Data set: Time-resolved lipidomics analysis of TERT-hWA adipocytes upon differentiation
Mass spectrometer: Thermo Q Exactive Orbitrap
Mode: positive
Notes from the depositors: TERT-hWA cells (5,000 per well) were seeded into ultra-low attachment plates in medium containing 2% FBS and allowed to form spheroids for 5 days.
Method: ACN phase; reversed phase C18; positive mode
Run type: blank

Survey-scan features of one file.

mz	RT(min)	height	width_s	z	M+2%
303.2317	0.28	1.0e4	19	-	-
416.8649	0.32	1.2e4	24	-	-
268.1399	0.32	9.5e3	30	-	-
332.9365	0.36	1.1e4	11	-	-
331.2235	0.45	1.4e4	19	-	-
457.2337	0.45	1.1e4	19	-	-
282.2283	0.45	1.0e4	30	-	-
377.3268	0.50	1.4e4	19	-	-
411.1727	0.50	1.2e4	22	-	-
538.1637	0.50	1.1e4	14	-	-
261.2217	0.50	1.1e4	19	-	-
438.7940	0.50	1.0e4	16	-	-
313.2740	0.50	9.3e3	22	-	-
583.8804	0.59	1.1e4	30	-	-
342.8690	0.73	9.4e4	19	-	-
546.8318	0.77	1.3e5	13	-	-
490.8699	0.77	1.3e5	16	-	-
682.8062	0.77	1.1e5	11	-	-
410.8567	0.77	9.1e4	22	-	-
412.8537	0.77	8.6e4	19	-	-
425.2151	0.77	8.2e4	16	-	-
626.8452	0.77	7.4e4	16	-	-
480.8414	0.77	6.5e4	13	-	-
344.8659	0.77	5.5e4	16	-	-
400.2726	0.81	1.3e5	8	-	-
422.8822	0.81	1.2e5	13	-	-
251.1259	0.81	1.1e5	19	-	-
558.8571	0.81	8.7e4	16	-	-
416.2669	0.81	7.5e4	24	-	-
280.2124	0.86	1.2e5	22	-	-
265.1423	0.86	1.1e5	22	-	-
309.1671	0.86	1.0e5	16	-	-
288.1808	0.86	1.0e5	24	-	-
253.1427	0.86	8.3e4	27	-	-
255.1210	0.86	8.2e4	24	-	-
281.1371	0.86	7.5e4	21	-	-
260.1496	0.86	7.5e4	30	-	-
271.1531	0.86	6.4e4	19	-	-
311.1474	0.86	4.5e4	27	-	-
251.2007	0.90	1.2e5	22	-	-
